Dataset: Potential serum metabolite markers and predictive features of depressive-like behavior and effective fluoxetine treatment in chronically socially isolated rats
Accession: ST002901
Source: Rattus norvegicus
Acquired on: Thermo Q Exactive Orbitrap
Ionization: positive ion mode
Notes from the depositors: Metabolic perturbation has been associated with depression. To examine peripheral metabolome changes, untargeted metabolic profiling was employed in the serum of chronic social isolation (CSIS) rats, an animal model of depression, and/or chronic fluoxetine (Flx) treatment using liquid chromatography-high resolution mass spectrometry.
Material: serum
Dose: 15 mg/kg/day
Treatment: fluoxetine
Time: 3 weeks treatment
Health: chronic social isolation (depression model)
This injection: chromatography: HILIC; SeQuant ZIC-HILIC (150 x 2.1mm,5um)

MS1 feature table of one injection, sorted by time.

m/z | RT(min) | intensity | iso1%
337.1617 | 5.86 | 4.6e4 | -
85.0250 | 5.86 | 3.9e4 | -
114.1276 | 5.86 | 2.7e4 | -
360.1472 | 5.86 | 2.2e4 | -
103.0540 | 5.86 | 2.1e4 | -
127.0499 | 5.91 | 3.2e5 | -
422.3251 | 5.91 | 2.6e5 | 21
64.0159 | 5.91 | 2.1e5 | -
83.0398 | 5.91 | 7.9e4 | -
85.0260 | 5.91 | 3.6e4 | -
253.1538 | 5.91 | 3.1e4 | -
292.1176 | 5.91 | 2.9e4 | -
196.1329 | 5.91 | 2.7e4 | -
531.3084 | 5.97 | 8.8e5 | 34
102.1275 | 5.97 | 8.4e5 | 5
386.3252 | 5.97 | 8.1e5 | 25
396.3097 | 5.97 | 7.8e5 | 25
84.0572 | 5.97 | 7.4e5 | -
514.2818 | 5.97 | 6.2e5 | 32
394.2940 | 5.97 | 3.6e5 | 24
147.0913 | 5.97 | 2.2e5 | -
807.4277 | 5.97 | 1.2e5 | -
626.4760 | 5.97 | 1.0e5 | -
209.1279 | 5.97 | 1.0e5 | -
496.2715 | 5.97 | 8.8e4 | -
384.3096 | 5.97 | 7.7e4 | -
181.0788 | 5.97 | 7.4e4 | -
249.1338 | 5.97 | 6.4e4 | -
392.2777 | 5.97 | 3.4e4 | -
92.0367 | 5.97 | 2.5e4 | -
298.3458 | 5.97 | 2.3e4 | -
271.0916 | 6.02 | 1.2e6 | 11
118.1224 | 6.02 | 1.8e5 | -
154.1222 | 6.02 | 1.1e5 | -
163.0498 | 6.02 | 9.3e4 | -
61.0284 | 6.02 | 2.6e4 | -
86.0234 | 6.02 | 2.5e4 | -
219.0970 | 6.08 | 1.3e6 | 10
368.2784 | 6.08 | 1.2e6 | 23
83.0575 | 6.08 | 6.2e5 | -
241.0788 | 6.08 | 5.7e5 | -
308.2210 | 6.08 | 4.3e5 | -
130.0496 | 6.08 | 3.3e5 | -
185.0705 | 6.08 | 1.8e5 | -
184.0600 | 6.08 | 1.6e5 | -
146.1172 | 6.08 | 1.4e5 | -
83.0551 | 6.08 | 1.1e5 | -
156.0652 | 6.08 | 6.8e4 | -
202.0706 | 6.08 | 5.2e4 | -
198.1121 | 6.08 | 5.1e4 | -
141.0656 | 6.08 | 4.6e4 | -
181.1293 | 6.08 | 3.9e4 | -
238.0743 | 6.08 | 3.6e4 | -
133.0632 | 6.08 | 3.3e4 | -
209.1378 | 6.08 | 2.7e4 | -
112.0391 | 6.08 | 2.7e4 | -
276.1434 | 6.13 | 1.1e6 | 12
316.1358 | 6.13 | 7.3e5 | 16
174.1121 | 6.13 | 6.5e5 | 9
358.2940 | 6.13 | 3.8e5 | -
258.1328 | 6.13 | 2.7e5 | 12
303.0701 | 6.13 | 2.2e5 | 15
230.1381 | 6.13 | 1.7e5 | -
356.2784 | 6.13 | 1.2e5 | -
325.0519 | 6.13 | 1.2e5 | -
73.5372 | 6.13 | 8.7e4 | -
244.1903 | 6.13 | 8.6e4 | -
300.1675 | 6.13 | 8.1e4 | -
167.1176 | 6.13 | 7.3e4 | -
248.1484 | 6.13 | 7.1e4 | -
323.1525 | 6.13 | 6.9e4 | -
228.1587 | 6.13 | 6.8e4 | -
283.1603 | 6.13 | 6.6e4 | -
466.1742 | 6.13 | 5.6e4 | -
136.0213 | 6.13 | 4.7e4 | -
366.2627 | 6.13 | 4.4e4 | -
212.1275 | 6.13 | 3.4e4 | -
180.1379 | 6.13 | 3.3e4 | -
124.0887 | 6.13 | 2.5e4 | -
134.1205 | 6.13 | 2.5e4 | -
113.1071 | 6.19 | 7.0e5 | 9
342.2629 | 6.19 | 6.6e5 | 21
101.0788 | 6.19 | 4.3e5 | -
274.1100 | 6.19 | 2.5e5 | -
100.0721 | 6.19 | 5.4e4 | -
200.1276 | 6.19 | 3.6e4 | -
176.1278 | 6.24 | 8.5e5 | -
156.1380 | 6.24 | 4.5e5 | -
221.0359 | 6.24 | 2.0e5 | -
150.0911 | 6.24 | 1.8e5 | -
168.1016 | 6.24 | 1.7e5 | -
174.1485 | 6.24 | 1.7e5 | -
290.1227 | 6.24 | 1.1e5 | -
202.1434 | 6.24 | 8.1e4 | -
238.1113 | 6.24 | 6.7e4 | -
467.2999 | 6.24 | 4.8e4 | -
290.2681 | 6.24 | 4.1e4 | -
251.1847 | 6.24 | 3.8e4 | -
97.0394 | 6.24 | 3.2e4 | -
714.5035 | 6.24 | 2.6e4 | -
